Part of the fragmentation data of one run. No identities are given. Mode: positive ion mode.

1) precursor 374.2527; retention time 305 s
```
96.0880 9
101.0640 12
111.0399 9
119.0747 9
136.0549 8
141.1245 10
149.1275 15
159.1221 12
208.1200 9
213.1479 10
227.1144 9
227.1827 10
229.7470 9
230.0983 11
239.1194 13
240.0959 16
272.1335 10
298.1760 9
300.0591 8
319.9607 10
325.1655 9
331.2016 9
355.0919 10
356.3015 10
367.1775 8
368.8355 10
372.2339 21
374.2514 100
```

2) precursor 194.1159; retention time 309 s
```
84.9595 7
99.9872 13
116.9945 8
122.0848 9
135.0394 6
153.9787 8
155.0282 10
169.0524 13
170.9356 7
175.0233 8
194.1135 100
```

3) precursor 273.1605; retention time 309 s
```
84.0416 4
84.0780 5
93.0709 6
97.9907 5
140.1050 6
144.0803 13
160.0444 5
164.0157 4
167.0356 6
168.0783 4
173.9805 4
196.1114 4
201.0803 6
202.9509 5
210.1293 51
211.1445 6
211.9877 6
212.1433 13
214.1452 5
215.0642 7
220.1047 5
228.1348 5
234.8840 6
236.2900 5
251.0374 4
273.1599 100
```

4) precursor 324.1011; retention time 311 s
```
114.9504 15
132.0779 15
133.0343 15
134.0183 13
138.0177 11
143.0238 34
145.0240 20
146.0597 33
152.0956 15
163.0841 54
176.9690 13
178.0278 13
179.0540 29
180.0447 13
181.0872 11
188.0220 15
189.0289 100
193.0922 12
205.0839 14
216.1128 16
221.0675 12
280.0609 12
281.0483 13
285.2069 12
289.2213 15
298.1704 12
304.0256 11
324.1030 52
```

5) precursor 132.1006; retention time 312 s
```
86.0965 28
90.9026 5
132.1005 100
```

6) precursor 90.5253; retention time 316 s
```
77.9988 36
79.0204 26
86.9458 5
87.0034 100
88.0195 12
```

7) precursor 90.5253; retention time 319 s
```
77.9990 34
82.9972 8
87.0027 100
88.0189 8
```

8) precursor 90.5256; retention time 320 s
```
77.9977 30
82.9959 19
87.0043 100
88.0221 8
```

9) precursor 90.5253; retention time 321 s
```
75.0086 7
77.9978 32
78.9987 10
87.0035 100
88.0233 13
```

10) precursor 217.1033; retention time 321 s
```
105.0350 8
109.1013 10
120.9070 14
125.0683 13
128.9887 8
133.9246 18
140.9973 10
143.9560 9
159.0036 10
167.0054 13
176.0226 7
176.9720 10
187.0352 12
192.9801 8
198.1178 11
204.0234 15
205.1101 18
217.1025 100
```

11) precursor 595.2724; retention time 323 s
```
500.2180 5
501.2230 1
517.2133 1
518.2267 12
519.2251 5
521.2358 1
536.2335 19
537.2375 5
538.2403 1
554.2457 100
555.2499 24
556.2476 8
557.2554 3
572.2583 11
573.2603 2
574.2527 2
575.2549 1
```

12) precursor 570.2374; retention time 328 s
```
148.0015 1
163.9685 5
165.9639 1
181.9791 1
199.9893 1
281.2289 1
445.2304 1
488.2115 2
500.2375 1
506.2266 1
507.2395 1
516.2075 3
517.2075 1
518.2490 1
524.2351 5
525.2455 1
534.2116 5
536.2257 1
536.2750 1
537.2775 1
542.2444 2
552.2316 11
553.2318 4
554.2454 2
554.2737 3
555.2842 2
568.3112 2
570.2397 100
```

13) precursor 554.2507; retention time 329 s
```
148.0043 40
217.1194 4
264.0221 5
269.0298 4
307.2438 4
335.2419 6
347.2317 7
365.2505 5
383.2408 5
411.2458 5
457.9447 4
488.2071 4
497.1670 5
500.2339 40
501.2396 14
502.2345 9
516.2007 4
518.2538 37
519.2554 18
520.2410 5
527.7286 5
531.4971 4
534.2202 18
536.2616 26
537.2792 7
538.2499 8
552.2269 100
552.7360 5
```

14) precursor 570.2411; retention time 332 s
```
129.1012 4
136.0726 4
148.0047 5
163.9636 7
278.1392 4
283.1389 3
329.6508 3
402.1663 3
411.1625 3
438.3279 6
453.8398 3
517.2126 5
524.2292 3
525.2273 3
534.2286 3
535.2073 3
552.2291 10
553.2426 9
554.2250 3
554.2786 5
567.2967 4
567.4127 21
568.1931 4
568.3180 3
568.3433 3
568.4203 4
568.7219 3
570.2416 100
```

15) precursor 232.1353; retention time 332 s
```
86.9885 6
92.9445 7
99.9754 6
106.9951 6
109.1035 5
113.0428 4
113.9893 8
128.1441 14
140.1405 6
143.0896 6
148.9785 6
153.0755 8
154.9784 6
158.9531 5
163.0040 7
164.0079 5
183.0007 4
184.0446 5
186.1276 21
187.1365 9
198.9392 5
205.2357 10
212.1562 3
213.1630 4
216.1169 6
230.0828 7
230.1175 4
232.1342 100
```

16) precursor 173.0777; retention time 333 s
```
95.0843 11
100.9890 4
110.0865 11
121.0036 5
131.9251 24
131.9737 7
132.9591 7
135.0416 8
137.9851 10
140.0173 11
150.0078 21
173.0763 100
```

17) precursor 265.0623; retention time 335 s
```
107.0823 12
126.0195 9
134.0648 11
142.9384 10
142.9784 10
148.9077 11
149.0209 11
154.0956 12
161.0703 51
162.0729 9
163.1129 7
178.0810 10
180.9981 10
191.0588 7
199.1203 7
219.0599 24
220.0448 9
225.0944 11
229.0564 9
244.0489 11
252.0396 9
258.8299 6
263.0798 9
265.0652 100
```

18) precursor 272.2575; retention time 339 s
```
98.9750 8
115.0771 6
125.0968 7
137.1330 9
150.9318 9
154.1663 8
155.0825 8
157.0808 8
166.9923 7
185.0040 11
185.0714 5
193.1594 9
207.0230 8
226.1281 12
230.0988 7
232.0041 19
236.1943 6
236.2324 26
237.1536 9
237.2408 22
237.9755 8
246.9822 10
253.1389 6
254.2471 24
255.2508 8
258.1208 10
272.2597 100
```

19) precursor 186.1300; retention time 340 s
```
75.0260 10
97.9879 9
98.9781 18
99.0601 10
101.0395 9
102.9657 9
105.9757 7
116.9829 10
125.9855 13
127.0806 13
128.0954 7
129.0692 10
139.9922 10
140.9996 11
144.9845 21
145.1039 45
146.0210 14
146.9859 10
151.0660 13
163.1135 100
164.0269 27
164.1081 8
170.9428 8
181.0273 7
186.1293 37
```

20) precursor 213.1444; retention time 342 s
```
88.9494 8
90.9008 5
105.0478 7
116.9845 8
130.0887 8
131.9309 25
132.9612 9
143.9999 7
144.9737 7
149.9630 6
169.0977 6
171.9979 6
185.0220 6
191.0386 11
195.0922 10
195.1217 5
204.8929 8
213.1470 100
```

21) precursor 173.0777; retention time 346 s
```
84.9817 8
98.9709 11
116.0676 7
122.9931 10
128.0437 15
131.9306 14
132.0025 9
132.8902 13
133.0599 11
139.0698 13
149.9383 15
150.0106 9
154.9343 12
154.9681 15
155.9832 16
163.0127 11
173.0774 100
```

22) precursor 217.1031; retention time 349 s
```
86.0616 10
97.1010 8
115.9545 7
128.9650 9
128.9825 10
139.9982 14
140.0285 8
145.0801 9
146.0668 11
152.9734 6
175.9346 7
176.9708 8
189.0418 7
193.1430 10
194.9853 12
195.0588 13
210.9844 5
214.0237 10
217.1038 100
```

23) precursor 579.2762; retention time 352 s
```
84.0465 4
120.0828 4
148.0050 5
221.0678 5
223.1451 4
273.1682 4
330.0562 5
379.2166 4
460.2249 4
462.2692 8
502.2286 34
503.2286 6
511.2480 4
516.3013 6
520.2385 26
521.2443 8
522.2419 5
531.4990 4
536.2378 7
537.2330 5
538.1864 4
538.2507 85
538.3906 5
539.2555 24
540.2574 7
556.2556 100
557.2661 28
558.2525 19
```

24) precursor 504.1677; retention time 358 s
```
84.0419 11
107.9913 13
129.0419 6
130.0475 38
145.0580 11
174.0042 7
199.0681 11
200.0786 7
210.0118 28
211.0204 40
226.1047 6
227.1187 7
243.0400 13
253.1309 11
265.0242 8
269.1202 10
280.1470 15
287.1392 9
313.1517 9
339.0535 69
339.1515 12
340.0562 36
341.0591 9
342.0530 7
418.1555 10
478.2434 6
489.2205 7
504.1684 100
```

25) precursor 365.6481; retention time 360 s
```
168.0825 5
171.9388 6
209.1047 7
210.1233 4
215.1111 8
216.1195 6
234.1156 14
236.1136 5
245.1179 18
246.1231 7
252.1010 4
252.1253 8
257.1188 14
264.1232 10
265.1328 12
266.1219 10
273.1261 5
273.1638 5
275.1258 34
282.1094 5
282.1392 6
287.1295 15
291.1091 6
305.1389 100
306.1440 7
321.1226 7
343.1190 5
363.1566 5
```

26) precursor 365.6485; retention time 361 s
```
120.0819 6
194.1197 7
208.0940 5
215.1041 17
220.0916 4
231.0908 4
234.1163 10
235.1225 5
236.1167 10
243.1213 4
245.1210 6
257.1167 9
264.1264 23
266.1303 15
275.1291 56
285.1160 4
287.1298 20
291.1158 9
292.7020 5
305.1392 100
306.1465 15
321.1227 7
330.0762 4
342.0742 5
343.1464 6
344.1446 4
364.1181 4
365.6525 5
```

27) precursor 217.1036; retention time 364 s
```
98.0355 13
116.9825 11
134.8846 7
134.9962 11
140.9984 12
143.9618 8
155.9745 6
158.0157 11
160.0065 11
161.0062 8
166.9949 13
174.9493 8
176.0190 5
177.0071 9
188.1456 7
190.0406 7
197.0222 11
203.0550 8
206.0001 10
217.1042 100
```

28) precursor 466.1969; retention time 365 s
```
136.0565 11
138.0452 8
166.0903 12
167.0885 8
171.0638 7
185.9784 7
246.1145 7
258.0992 7
267.1107 7
296.7239 10
297.1258 9
300.1130 7
316.0815 7
332.3977 7
347.0088 7
348.0292 8
364.1163 9
372.0326 11
378.1642 8
380.9105 7
384.7227 8
406.1702 14
407.1823 8
434.2483 8
444.9087 7
462.2062 13
463.2001 11
466.1969 100
```

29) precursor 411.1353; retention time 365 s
```
108.0817 12
137.0742 14
152.9893 17
153.9990 100
155.0076 14
155.9924 17
157.0979 12
160.9248 13
163.0790 12
195.9767 12
212.1143 13
226.0943 12
227.1181 37
237.1464 12
239.1265 16
252.1229 12
253.1250 23
269.1209 12
307.1621 12
313.1453 23
327.0387 15
338.1560 35
345.8759 12
361.6568 13
368.2712 13
400.8303 12
409.2378 13
411.1335 30
```

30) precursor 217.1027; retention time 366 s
```
98.9743 14
115.9605 5
131.0033 8
132.9606 6
136.9580 4
155.9722 9
170.9824 8
174.9514 19
175.0204 6
176.9715 8
177.0136 6
191.0309 6
193.0189 9
200.1277 6
205.9955 7
210.9639 5
217.1024 100
```

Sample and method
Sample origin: Mus musculus
MS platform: maXis
Health: autism spectrum disorder model
Project: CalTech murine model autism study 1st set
